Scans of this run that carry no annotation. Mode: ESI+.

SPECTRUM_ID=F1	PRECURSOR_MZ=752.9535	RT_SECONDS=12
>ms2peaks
'214.9180' '100'; '344.8753' '78';
'474.8317' '74'; '492.8441' '73';
'458.8560' '62'; '380.8961' '53';
'232.9283' '48'; '362.8861' '47';
'476.8659' '47'; '250.9399' '47';
'604.7925' '34'; '510.8570' '29';
'588.8151' '24'; '622.8030' '22';
'606.8282' '21'; '442.8786' '17';
'364.9178' '16'; '346.9047' '16';
'718.7726' '15'; '459.8567' '14';
'702.7971' '13'; '460.8872' '13'

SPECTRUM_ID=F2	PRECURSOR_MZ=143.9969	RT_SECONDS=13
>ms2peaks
'87.0444' '100'; '84.0821' '11';
'84.9598' '8'; '113.0286' '7';
'88.0478' '5'; '119.9190' '4';
'72.0811' '4'

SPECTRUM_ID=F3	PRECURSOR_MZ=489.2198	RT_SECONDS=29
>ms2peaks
'223.0717' '100'; '195.0766' '48';
'132.0653' '18'; '294.1440' '14';
'322.1388' '10'; '224.0733' '9';
'196.0785' '5'; '213.0863' '5';
'232.1462' '4'; '166.0492' '3';
'161.0715' '3'

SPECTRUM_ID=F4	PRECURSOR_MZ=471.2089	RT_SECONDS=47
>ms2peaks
'223.0722' '100'; '195.0768' '52';
'132.0653' '22'; '224.0739' '14';
'294.1447' '14'; '322.1363' '12';
'196.0821' '6'; '155.0800' '5';
'72.0826' '5'; '225.0767' '4';
'173.0911' '4'; '268.1652' '3';
'143.1227' '3'; '121.0756' '3';
'241.0828' '3'

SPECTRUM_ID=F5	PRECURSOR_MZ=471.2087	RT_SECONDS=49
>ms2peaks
'223.0722' '100'; '195.0769' '51';
'132.0650' '25'; '294.1447' '11';
'322.1398' '11'; '224.0723' '10';
'196.0802' '7'; '155.0822' '5';
'161.0728' '4'; '72.0819' '4';
'232.1446' '4'; '70.0651' '4';
'133.0681' '3'

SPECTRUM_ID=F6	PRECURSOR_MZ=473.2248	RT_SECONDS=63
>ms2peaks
'223.0721' '100'; '195.0766' '67';
'224.0751' '14'; '116.0706' '11';
'294.1433' '11'; '322.1371' '8';
'232.1472' '8'; '196.0808' '7';
'213.0863' '4'; '323.1437' '3'

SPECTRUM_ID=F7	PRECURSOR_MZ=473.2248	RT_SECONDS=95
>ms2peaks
'223.0710' '100'; '195.0753' '66';
'187.1078' '19'; '224.0748' '18';
'294.1458' '10'; '116.0677' '9';
'185.0884' '7'; '129.1020' '6';
'117.0773' '6'; '260.1469' '6';
'433.2076' '6'; '173.1282' '5';
'274.1351' '5'; '241.0814' '5';
'256.1274' '5'

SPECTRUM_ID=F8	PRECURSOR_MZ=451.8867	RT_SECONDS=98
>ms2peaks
'223.0718' '100'; '195.0772' '82';
'116.0703' '16'; '294.1447' '8';
'322.1369' '7'; '224.0719' '7';
'213.0852' '6'; '166.0500' '5';
'167.0835' '5'; '196.0748' '4';
'70.0666' '4'; '122.0625' '4';
'232.1428' '4'

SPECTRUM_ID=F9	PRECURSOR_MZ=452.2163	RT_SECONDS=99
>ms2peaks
'223.0715' '100'; '195.0770' '73';
'116.0702' '13'; '322.1388' '8';
'294.1451' '6'; '196.0791' '6';
'161.0713' '6'; '224.0744' '5';
'166.0496' '5'; '213.0876' '4';
'167.0800' '4'

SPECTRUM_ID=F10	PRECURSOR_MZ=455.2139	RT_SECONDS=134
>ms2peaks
'223.0713' '100'; '195.0763' '55';
'116.0708' '15'; '294.1465' '13';
'224.0748' '12'; '322.1388' '7';
'196.0797' '6'; '232.1455' '4';
'166.0497' '4'

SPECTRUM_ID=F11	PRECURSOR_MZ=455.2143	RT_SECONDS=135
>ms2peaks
'223.0716' '100'; '195.0766' '76';
'116.0709' '17'; '224.0747' '17';
'294.1454' '12'; '322.1397' '10';
'196.0794' '9'; '295.1501' '4';
'122.0596' '3'; '161.0717' '3';
'166.0507' '3'; '232.1410' '3'

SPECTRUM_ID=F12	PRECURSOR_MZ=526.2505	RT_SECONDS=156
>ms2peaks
'294.1094' '100'; '266.1151' '54';
'365.1811' '36'; '393.1750' '17';
'173.0932' '14'; '295.1125' '14';
'237.0869' '11'; '116.0695' '10';
'267.1175' '8'; '366.1873' '8';
'120.0438' '7'; '347.1672' '7';
'86.0969' '6'; '189.0896' '6';
'276.0987' '6'; '129.1039' '5';
'284.1215' '5'; '128.0703' '5';
'248.1023' '5'; '147.0758' '5';
'230.1270' '5'; '367.1879' '4'

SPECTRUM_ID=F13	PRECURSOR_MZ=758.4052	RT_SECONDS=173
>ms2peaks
'207.0658' '100'; '430.2294' '75';
'216.0969' '35'; '181.0492' '18';
'431.2305' '16'; '175.0387' '16';
'313.1496' '16'; '246.1429' '15';
'173.0903' '14'; '758.4086' '10';
'333.1770' '9'; '329.1825' '8';
'147.0789' '8'; '116.0738' '8';
'426.2319' '8'; '412.2130' '8';
'208.0683' '7'; '228.1358' '6';
'295.1393' '6'; '189.0885' '6';
'217.1067' '6'; '185.0913' '6'

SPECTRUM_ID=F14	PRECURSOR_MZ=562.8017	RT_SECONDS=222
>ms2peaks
'215.1396' '100'; '120.0819' '13';
'216.1416' '11'; '151.0408' '11';
'186.1226' '10'; '70.0666' '9';
'86.0978' '9'; '214.1188' '8';
'172.0733' '7'; '219.0780' '7';
'155.0461' '7'; '371.1244' '6';
'171.0780' '5'; '183.1486' '5';
'201.1219' '5'; '388.1502' '5';
'179.0714' '5'; '353.1122' '4';
'169.1319' '4'; '181.0509' '4';
'259.1096' '4'; '235.1131' '4'

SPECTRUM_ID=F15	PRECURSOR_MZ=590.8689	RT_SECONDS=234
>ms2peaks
'443.0809' '100'; '157.1329' '37';
'207.0335' '36'; '189.0220' '25';
'225.0435' '22'; '461.0899' '22';
'337.1043' '20'; '444.0827' '18';
'185.1297' '17'; '242.1499' '17';
'445.0927' '16'; '227.1024' '13';
'357.0316' '10'; '86.0968' '10';
'340.1866' '10'; '339.0176' '8';
'275.1714' '8'; '270.1797' '8';
'199.1065' '8'; '255.0646' '8';
'411.2183' '7'; '388.2580' '6'

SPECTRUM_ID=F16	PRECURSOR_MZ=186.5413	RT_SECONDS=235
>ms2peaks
'174.0258' '100'; '165.0213' '45';
'147.0092' '43'; '156.0159' '25';
'152.0646' '17'; '181.0648' '16';
'183.0312' '9'; '169.0670' '8';
'153.0689' '7'; '137.0249' '6';
'138.0086' '6'; '175.0306' '6';
'119.0495' '5'; '118.0409' '5';
'184.0041' '4'

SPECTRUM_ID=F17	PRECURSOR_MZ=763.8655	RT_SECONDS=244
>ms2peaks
'302.1501' '100'; '159.0903' '18';
'303.1539' '18'; '729.3315' '17';
'586.2440' '12'; '682.3044' '11';
'242.1136' '10'; '70.0669' '9';
'180.1039' '9'; '133.0863' '8';
'400.1964' '8'; '86.0950' '7';
'205.0959' '7'; '558.2545' '7';
'120.0823' '7'; '72.0816' '6';
'487.1792' '6'; '188.0742' '6';
'410.1752' '6'; '428.1871' '6';
'355.1579' '5'; '622.0327' '5'

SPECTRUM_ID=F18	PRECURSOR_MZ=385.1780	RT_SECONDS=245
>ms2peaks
'385.1781' '100'; '255.1129' '15';
'311.0998' '8'; '223.1485' '7';
'120.0816' '7'; '301.1158' '7';
'215.1409' '6'; '265.1092' '6';
'213.0859' '6'; '254.1210' '6';
'195.1161' '5'

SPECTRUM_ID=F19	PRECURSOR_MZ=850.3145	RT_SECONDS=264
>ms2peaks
'464.2832' '100'; '465.2912' '33';
'271.0590' '29'; '339.2667' '15';
'482.2955' '11'; '466.2889' '10';
'579.0598' '10'; '272.0597' '8';
'597.0701' '5'; '483.2946' '5';
'322.2600' '4'; '345.0250' '4';
'580.0652' '4'; '173.0917' '3'

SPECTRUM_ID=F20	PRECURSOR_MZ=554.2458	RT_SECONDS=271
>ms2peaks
'554.2455' '100'; '536.2390' '8';
'551.3655' '5'; '413.2643' '4';
'213.1636' '3'; '171.0808' '3';
'502.1450' '3'; '121.1013' '3'

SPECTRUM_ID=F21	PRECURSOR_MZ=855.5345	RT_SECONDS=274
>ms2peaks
'447.2720' '100'; '855.5306' '96';
'465.2561' '24'; '448.2764' '23';
'445.2549' '20'; '211.1433' '15';
'431.2776' '14'; '355.2647' '14';
'441.3113' '11'; '483.2575' '10';
'446.2621' '9'; '310.2142' '9';
'387.2433' '8'; '389.2702' '8';
'449.2878' '7'; '466.2767' '7';
'415.2309' '7'; '302.1516' '7';
'231.1710' '6'; '853.5109' '6';
'442.3116' '6'; '183.1507' '6'

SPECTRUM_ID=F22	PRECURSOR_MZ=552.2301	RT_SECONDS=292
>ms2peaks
'413.2365' '100'; '493.1923' '92';
'511.2011' '77'; '395.2231' '70';
'431.2448' '42'; '494.1938' '32';
'414.2405' '24'; '396.2316' '19';
'411.2165' '19'; '512.2050' '19';
'432.2475' '15'; '393.2090' '11';
'426.3019' '10'; '337.2545' '10';
'429.2250' '9'; '529.2157' '9';
'408.2914' '8'; '415.2437' '7';
'495.1880' '7'; '491.1772' '6';
'215.1806' '6'; '549.3263' '6'

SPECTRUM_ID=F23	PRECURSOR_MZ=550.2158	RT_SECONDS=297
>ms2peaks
'527.1987' '100'; '447.2435' '80';
'509.1882' '50'; '429.2341' '38';
'411.2217' '35'; '528.2026' '30';
'545.2101' '28'; '448.2437' '17';
'510.1913' '16'; '529.1942' '8';
'412.2233' '8'; '546.2100' '8';
'430.2265' '6'; '449.2486' '4';
'511.1960' '4'

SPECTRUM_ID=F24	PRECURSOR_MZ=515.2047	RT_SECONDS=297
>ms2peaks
'395.2545' '100'; '142.9396' '50';
'396.2603' '26'; '515.2037' '7';
'202.0511' '6'; '397.2670' '6';
'417.2391' '6'; '116.0692' '5';
'144.9384' '4'; '119.0873' '4';
'325.2123' '4'

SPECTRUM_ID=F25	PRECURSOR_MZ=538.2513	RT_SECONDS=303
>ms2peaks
'538.2502' '100'; '520.2430' '29';
'502.2343' '15'; '503.2281' '12';
'521.2500' '9'; '520.2999' '5';
'142.0672' '5'

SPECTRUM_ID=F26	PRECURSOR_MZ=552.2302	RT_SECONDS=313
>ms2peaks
'413.2371' '100'; '493.1932' '98';
'511.2029' '92'; '395.2263' '83';
'529.2139' '67'; '414.2407' '33';
'431.2485' '30'; '494.1955' '27';
'512.2053' '25'; '396.2286' '19';
'530.2170' '18'; '432.2524' '13';
'547.2179' '12'; '495.1949' '11';
'513.2097' '11'; '449.2557' '8';
'149.1334' '6'; '357.2779' '5';
'161.1337' '5'; '175.1082' '5';
'135.1167' '5'; '349.0650' '4'

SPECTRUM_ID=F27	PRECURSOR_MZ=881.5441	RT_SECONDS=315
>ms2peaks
'355.2638' '100'; '373.2744' '70';
'357.2789' '57'; '356.2686' '29';
'374.2785' '19'; '358.2850' '18';
'339.2673' '7'; '375.2844' '3';
'321.2592' '3'

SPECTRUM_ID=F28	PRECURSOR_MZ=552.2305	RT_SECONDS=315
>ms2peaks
'511.2048' '100'; '413.2370' '84';
'493.1926' '76'; '529.2152' '73';
'395.2264' '59'; '431.2471' '31';
'530.2165' '27'; '494.1959' '25';
'414.2397' '24'; '512.2072' '24';
'547.2242' '21'; '396.2307' '16';
'357.2787' '11'; '531.2145' '11';
'449.2602' '10'; '432.2518' '10';
'513.2047' '9'; '548.2186' '5';
'415.2423' '5'; '215.1791' '4';
'549.2279' '4'; '161.1322' '4'

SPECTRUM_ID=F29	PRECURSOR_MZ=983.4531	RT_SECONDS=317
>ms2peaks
'397.2718' '100'; '885.4831' '94';
'886.4888' '47'; '529.2161' '30';
'398.2754' '24'; '511.2055' '17';
'517.2228' '14'; '887.4948' '12';
'787.5183' '11'; '357.2785' '10';
'547.2256' '10'; '530.2252' '7';
'142.9414' '7'; '788.5138' '5';
'358.2791' '5'; '512.2031' '4';
'888.4910' '4'; '392.3136' '4';
'535.2242' '3'; '413.2440' '3'

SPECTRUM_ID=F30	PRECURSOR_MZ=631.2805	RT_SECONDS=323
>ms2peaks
'631.2794' '100'; '347.1290' '94';
'365.1396' '78'; '329.1163' '77';
'140.0696' '40'; '508.2086' '30';
'452.1825' '20'; '506.1940' '19';
'359.1276' '16'; '330.1213' '14';
'509.2138' '13'; '341.1206' '12';
'348.1292' '11'; '629.4086' '11';
'366.1385' '10'; '180.1036' '10';
'507.1978' '9'; '303.1712' '9';
'377.1431' '8'; '378.1463' '6';
'400.1244' '6'; '240.0517' '5'

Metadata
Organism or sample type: Acinonyx jubatus
MS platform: maXis
Study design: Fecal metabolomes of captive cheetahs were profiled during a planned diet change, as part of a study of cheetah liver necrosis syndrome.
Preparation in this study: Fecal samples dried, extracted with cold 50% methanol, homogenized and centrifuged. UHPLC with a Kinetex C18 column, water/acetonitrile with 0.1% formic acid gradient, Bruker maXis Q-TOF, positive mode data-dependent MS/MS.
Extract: 50% methanol
Method: C18 UHPLC, maXis Q-TOF, positive mode
Material: feces
Treatment: beef-only diet
Data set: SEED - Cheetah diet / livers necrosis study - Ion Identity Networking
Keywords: cheetah, liver, diet, food, fecal
